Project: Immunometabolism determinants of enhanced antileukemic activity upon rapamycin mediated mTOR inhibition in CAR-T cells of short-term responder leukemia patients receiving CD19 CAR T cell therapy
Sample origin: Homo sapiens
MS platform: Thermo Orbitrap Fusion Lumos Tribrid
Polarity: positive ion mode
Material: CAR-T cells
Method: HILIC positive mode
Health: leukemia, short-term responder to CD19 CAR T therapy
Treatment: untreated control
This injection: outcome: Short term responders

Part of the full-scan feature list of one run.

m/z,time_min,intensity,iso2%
152.0373,10.96,2.8e5,-
242.0987,10.96,2.7e5,-
360.1794,10.96,2.7e5,-
319.1410,10.96,2.6e5,-
348.0446,10.96,2.3e5,-
235.1853,10.96,2.1e5,-
265.1773,10.96,2.0e5,-
214.0936,10.96,2.0e5,-
370.0264,10.96,1.6e5,-
81.9204,10.96,1.4e5,-
711.2697,10.97,3.0e5,-
344.1847,10.97,2.7e5,-
241.0863,10.97,2.6e5,-
225.0904,10.97,2.1e5,-
115.0866,10.97,1.8e5,-
759.2665,10.98,1.1e6,21
104.0706,10.98,6.3e5,-
473.1710,10.98,5.2e5,-
629.2273,10.98,2.3e5,-
318.0793,10.98,1.9e5,-
235.0733,10.99,6.7e5,-
781.2484,11.00,4.7e5,-
523.1656,11.00,2.1e5,-
543.1503,11.01,1.3e6,-
803.2301,11.01,1.8e5,-
365.0728,11.02,1.1e6,-
447.0758,11.02,3.4e5,-
457.1299,11.02,2.2e5,-
257.0549,11.02,1.9e5,-
173.0785,11.03,2.0e5,-
479.1114,11.03,2.0e5,-
368.0472,11.03,1.6e5,-
359.0560,11.03,1.5e5,-
387.0547,11.03,1.3e5,-
351.0014,11.04,3.7e5,-
323.0624,11.04,1.8e5,-
341.0283,11.04,1.6e5,-
121.9662,11.04,1.2e5,-
252.1014,11.05,1.2e6,4
102.1277,11.05,6.6e5,-
274.0833,11.05,5.5e5,-
301.0344,11.05,1.7e5,-
261.1309,11.05,1.6e5,-
162.9978,11.05,1.4e5,-
128.9535,11.06,4.2e5,-
344.9845,11.06,3.7e5,-
113.1073,11.06,3.4e5,-
296.0653,11.06,2.5e5,-
140.1046,11.06,1.4e5,-
426.9879,11.06,1.2e5,-
197.0591,11.07,1.9e5,-
433.0044,11.07,1.3e5,-
124.0869,11.08,4.6e5,-
126.1365,11.09,4.6e5,-
167.0229,11.09,2.2e5,-
181.0335,11.10,6.9e5,-
125.1073,11.10,6.0e5,-
128.9535,11.10,4.8e5,-
226.9881,11.10,1.9e5,-
184.9798,11.10,1.2e5,-
113.1073,11.11,5.6e5,-
124.0869,11.11,5.2e5,-
130.1590,11.11,3.9e5,-
242.9729,11.11,1.9e5,-
145.9856,11.11,1.4e5,-
262.9816,11.12,6.6e5,-
247.0041,11.12,1.2e5,-
208.0751,11.14,3.1e5,-
230.0571,11.14,1.4e5,-
146.9804,11.15,1.3e6,-
128.9535,11.16,5.3e5,-
264.0972,11.16,4.7e5,-
324.9215,11.16,1.2e5,-
130.1590,11.17,3.8e5,-
122.0964,11.17,2.1e5,-
74.0964,11.18,1.4e6,-
86.0964,11.20,2.5e5,-
107.9668,11.20,1.9e5,-
102.1277,11.21,6.3e5,-
162.0087,11.22,2.9e5,-
198.9955,11.23,1.4e5,-
128.9535,11.24,5.1e5,-
302.9397,11.24,2.9e5,-
164.0069,11.24,1.5e5,-
177.0135,11.24,1.2e5,-
125.1073,11.25,6.2e5,-
124.0869,11.25,5.2e5,-
126.1365,11.26,3.9e5,-
162.9070,11.27,2.0e5,-
267.0092,11.27,1.6e5,-
146.9804,11.28,1.3e6,-
222.0908,11.28,1.5e5,-
184.0945,11.29,2.1e5,-
80.9478,11.29,1.5e5,-
87.0917,11.31,1.2e6,-
134.0188,11.31,1.4e5,-
100.1121,11.32,1.2e5,-
154.0588,11.34,8.9e5,-
176.0408,11.34,6.9e5,-
136.0482,11.34,3.7e5,-
90.0550,11.34,1.7e5,-
258.0439,11.34,1.2e5,-
102.1277,11.35,6.6e5,-
146.0925,11.35,4.4e5,-
264.0972,11.37,7.4e5,-
124.0869,11.37,5.2e5,-
86.0964,11.38,2.3e5,-
114.1026,11.38,1.6e5,-
119.1260,11.38,1.3e5,-
721.5058,11.38,1.2e5,-
128.9535,11.40,4.0e5,-
130.1590,11.40,3.9e5,-
225.2075,11.41,9.1e5,-
326.9759,11.42,1.2e5,-
213.0280,11.43,1.2e5,-
125.1074,11.44,7.0e5,-
191.0462,11.44,1.5e5,-
321.0468,11.44,1.2e5,-
83.0604,11.45,1.4e6,-
239.0438,11.45,1.2e6,5
102.1277,11.45,6.8e5,-
169.0642,11.45,2.1e5,-
146.9804,11.46,1.3e6,-
83.0604,11.49,1.4e6,-
95.0604,11.49,2.5e5,-
128.9535,11.50,3.5e5,-
86.0964,11.50,2.5e5,-
663.4531,11.51,1.6e5,-
130.1590,11.52,3.6e5,-
268.1690,11.53,1.4e5,-
90.0549,11.54,1.7e5,-
129.0658,11.55,2.6e5,-
139.1230,11.56,2.3e5,-
86.0600,11.56,1.4e5,-
104.0706,11.57,4.1e5,-
160.1332,11.57,3.1e5,-
87.0441,11.57,1.3e5,-
117.0659,11.58,1.8e5,-
134.0188,11.59,3.6e5,-
97.0760,11.59,2.1e5,-
164.0294,11.59,1.3e5,-
247.0579,11.61,6.1e5,-
369.0759,11.62,8.8e5,9
391.0580,11.62,6.6e5,9
118.0863,11.62,6.1e5,-
291.0219,11.62,4.2e5,-
269.0398,11.62,4.1e5,-
413.0399,11.62,1.4e5,-
100.0757,11.62,1.4e5,-
148.0427,11.62,3.5e5,-
120.0655,11.62,1.5e5,-
101.0597,11.62,1.3e5,-
120.0032,11.65,6.4e5,-
124.0869,11.66,5.0e5,-
416.2128,11.66,1.5e5,-
83.0604,11.67,1.2e6,-
164.9300,11.67,3.7e5,-
191.9802,11.67,1.4e5,-
365.1053,11.67,1.2e5,-
146.1176,11.68,1.4e6,-
126.1365,11.69,3.0e5,-
190.9928,11.69,1.2e5,-
255.1011,11.70,7.2e5,-
277.0829,11.70,4.6e5,-
299.0648,11.70,1.5e5,-
106.0863,11.71,6.5e5,-
303.0681,11.71,3.3e5,-
372.1863,11.71,2.0e5,-
325.0501,11.71,1.9e5,-
125.1073,11.72,6.7e5,-
102.1277,11.72,6.5e5,-
124.0869,11.72,5.3e5,-
81.0447,11.72,5.1e5,-
83.0604,11.73,1.3e6,-
236.9983,11.73,2.5e5,-
142.9481,11.75,5.6e5,-
146.9804,11.77,1.2e6,-
241.0234,11.78,1.6e5,-
124.0869,11.79,5.2e5,-
95.0604,11.80,2.3e5,-
84.0443,11.81,7.6e5,-
125.1073,11.81,6.5e5,-
338.0508,11.81,1.9e5,-
104.9923,11.82,1.2e6,-
362.0951,11.82,4.2e5,-
365.0695,11.82,1.3e5,-
184.0734,11.83,5.4e5,-
356.0782,11.83,4.8e5,-
118.0863,11.83,2.7e5,-
374.0506,11.83,2.3e5,-
124.9997,11.83,1.8e5,-
405.6349,11.83,1.8e5,-
248.0660,11.83,1.4e5,-
380.0172,11.83,1.3e5,-
657.1526,11.83,1.2e5,-
296.0662,11.84,1.4e6,7
221.0187,11.84,1.4e6,-
102.1277,11.84,6.6e5,-
226.0841,11.84,4.7e5,-
277.0837,11.84,4.0e5,-
442.1260,11.84,3.5e5,-
460.0987,11.84,2.5e5,-
259.1072,11.84,2.5e5,-
408.6438,11.84,2.2e5,-
361.1092,11.84,1.9e5,-
492.6690,11.84,1.8e5,-
468.6226,11.84,1.3e5,-
448.1431,11.85,1.4e6,-
86.0964,11.85,2.8e5,-
101.0710,11.85,2.3e5,-
489.6602,11.85,1.3e5,-
400.0508,11.86,4.1e5,-
221.5668,11.86,1.8e5,-
169.0584,11.87,1.2e6,-
151.0479,11.87,1.2e5,-
226.0500,11.88,2.4e5,-
337.1094,11.88,1.7e5,-
148.0734,11.88,1.3e5,-
229.0672,11.88,1.2e5,-
74.0964,11.89,1.4e6,-
359.0913,11.89,3.9e5,-
331.0926,11.89,2.4e5,-
245.0447,11.89,2.3e5,-
353.0744,11.89,2.1e5,-
371.0471,11.89,1.9e5,-
263.0173,11.90,2.1e5,-
310.9993,11.90,2.1e5,-
267.0265,11.90,2.1e5,-
349.0652,11.90,1.5e5,-
106.0863,11.91,7.0e5,-
125.1074,11.91,6.4e5,-
106.0499,11.92,4.2e5,-
146.9804,11.94,1.2e6,-
383.1158,11.94,3.8e5,-
122.0812,11.94,3.7e5,-
279.0388,11.94,2.1e5,-
263.0613,11.94,1.5e5,-
102.1277,11.95,6.7e5,-
220.0194,11.95,5.9e5,-
242.0013,11.95,1.3e5,-
106.0863,11.96,7.1e5,-
142.9481,11.96,4.4e5,-
277.0829,11.96,2.9e5,-
150.0138,11.96,1.9e5,-
83.0604,11.97,1.3e6,-
255.1011,11.97,5.9e5,-
296.9837,12.00,1.3e5,-
177.0248,12.01,9.1e5,-
124.0869,12.01,4.9e5,-
231.0290,12.02,1.9e5,-
83.0604,12.03,1.2e6,-
87.0553,12.03,2.4e5,-
386.0635,12.03,1.2e5,-
260.0271,12.04,1.4e6,-
81.0447,12.04,4.9e5,-
198.0527,12.04,4.3e5,-
195.0030,12.04,3.5e5,-
314.0314,12.04,1.6e5,-
414.0625,12.04,1.5e5,-
116.0343,12.04,1.3e5,-
475.0824,12.04,1.3e5,-
431.1189,12.04,1.2e5,-
102.1277,12.05,6.5e5,-
453.1007,12.05,1.7e5,-
379.9857,12.05,1.2e5,-
124.0870,12.06,4.9e5,-
253.0109,12.06,1.6e5,-
249.0017,12.07,1.7e5,-
86.0965,12.08,2.4e5,-
176.1031,12.08,1.9e5,-
198.0850,12.08,1.4e5,-
315.9639,12.08,1.3e5,-
201.9962,12.08,1.3e5,-
104.9923,12.09,1.0e6,-
81.0448,12.09,4.4e5,-
118.1227,12.10,1.4e6,-
202.9942,12.10,3.3e5,-
141.9834,12.10,3.2e5,-
198.9513,12.10,1.9e5,-
146.9804,12.12,1.2e6,-
106.0863,12.12,7.8e5,-
200.0046,12.12,4.0e5,-
130.1591,12.12,3.6e5,-
236.9983,12.12,2.6e5,-
222.0051,12.12,1.7e5,-
216.0278,12.12,1.7e5,-
330.9572,12.12,1.4e5,-
128.9535,12.12,1.2e5,-
241.0234,12.13,1.9e5,-
486.1683,12.13,1.8e5,-
102.1278,12.14,6.6e5,-
180.9785,12.15,6.4e5,-
142.9481,12.15,5.4e5,-
159.9700,12.17,3.4e5,-
280.9543,12.17,2.8e5,-
164.9300,12.17,2.4e5,-
297.9912,12.17,1.4e5,-
139.9880,12.18,9.0e5,-
106.0863,12.18,7.2e5,-
214.9693,12.18,2.7e5,-
175.0013,12.20,3.0e5,-
175.9853,12.22,2.6e5,-
393.0374,12.22,1.3e5,-
124.0870,12.22,4.7e5,-
490.0104,12.23,1.4e5,-
392.0342,12.24,1.3e6,-
130.1591,12.24,3.9e5,-
427.0437,12.24,2.9e5,-
403.9901,12.24,2.3e5,-
542.0657,12.24,1.8e5,-
717.1140,12.24,1.6e5,-
446.0384,12.24,1.6e5,-
333.0864,12.25,2.2e5,-
695.1325,12.25,2.0e5,-
468.0200,12.25,1.7e5,-
216.9849,12.26,4.0e5,-
176.9967,12.26,1.3e5,-
106.0863,12.27,7.8e5,-
173.0210,12.27,3.1e5,-
195.0030,12.27,1.5e5,-
157.9746,12.28,8.5e5,-
122.0812,12.28,4.1e5,-
289.9808,12.28,2.7e5,-
355.0691,12.29,1.2e5,-
81.0447,12.30,4.2e5,-
198.9898,12.30,1.2e5,-
236.9572,12.31,1.2e5,-
125.1074,12.32,6.4e5,-
81.0447,12.33,4.7e5,-
124.0869,12.33,4.6e5,-
364.0653,12.33,4.4e5,-
294.0059,12.33,2.1e5,-
218.9844,12.33,2.0e5,-
369.0069,12.34,5.1e5,-
255.0647,12.34,2.5e5,-
97.0284,12.34,2.1e5,-
291.9763,12.35,1.2e5,-
102.1277,12.36,6.4e5,-
347.0252,12.37,8.1e5,-
290.1349,12.37,1.9e5,-
268.0106,12.37,1.5e5,-
533.0703,12.37,1.4e5,-
230.0511,12.37,1.4e5,-
396.0071,12.37,1.2e5,-
118.1226,12.38,1.1e6,-
472.0962,12.38,3.7e5,-
264.0014,12.38,3.5e5,-
118.0863,12.38,3.1e5,-
539.0878,12.38,1.2e5,-
361.0596,12.39,4.7e5,-
214.0063,12.39,1.9e5,-
502.0956,12.39,1.8e5,-
210.1004,12.39,1.4e5,-
377.0249,12.39,1.3e5,-
219.0415,12.39,1.2e5,-
373.0152,12.40,8.8e5,-
355.0425,12.40,6.6e5,-
480.1137,12.40,5.5e5,-
339.0776,12.40,5.2e5,-
317.0832,12.40,5.0e5,17
149.0574,12.40,3.9e5,-
152.0318,12.40,3.8e5,-
131.0339,12.40,3.3e5,-
375.0107,12.40,3.1e5,-
317.0957,12.40,2.8e5,-
85.0284,12.40,2.6e5,-
339.0651,12.40,2.1e5,-
295.1139,12.40,1.9e5,-
394.9972,12.40,1.8e5,-
79.0416,12.40,1.7e5,-
383.0416,12.40,1.6e5,-
317.0201,12.40,1.4e5,-
106.0863,12.41,7.4e5,-
227.0341,12.41,6.6e5,-
80.0494,12.41,4.1e5,-
311.9834,12.41,3.3e5,-
137.0458,12.41,3.0e5,-
247.0939,12.41,2.5e5,-
496.1077,12.41,1.4e5,-
330.0732,12.42,6.9e5,-
431.0374,12.42,5.9e5,-
349.0543,12.42,4.8e5,-
371.0362,12.42,4.0e5,-
453.0194,12.42,1.9e5,-
246.0286,12.42,1.8e5,-
203.1502,12.42,1.3e5,-
314.1210,12.42,1.3e5,-
308.0913,12.43,1.3e6,5
129.1023,12.43,6.8e5,-
290.0015,12.43,5.1e5,-
305.9665,12.43,2.8e5,-
409.9599,12.43,1.2e5,-
74.0964,12.44,1.3e6,-
83.0604,12.44,1.3e6,-
283.9844,12.44,4.1e5,-
253.0085,12.44,3.4e5,-
403.9431,12.44,2.0e5,-
301.9572,12.44,2.0e5,-
278.9098,12.44,1.6e5,-
274.9906,12.44,1.4e5,-
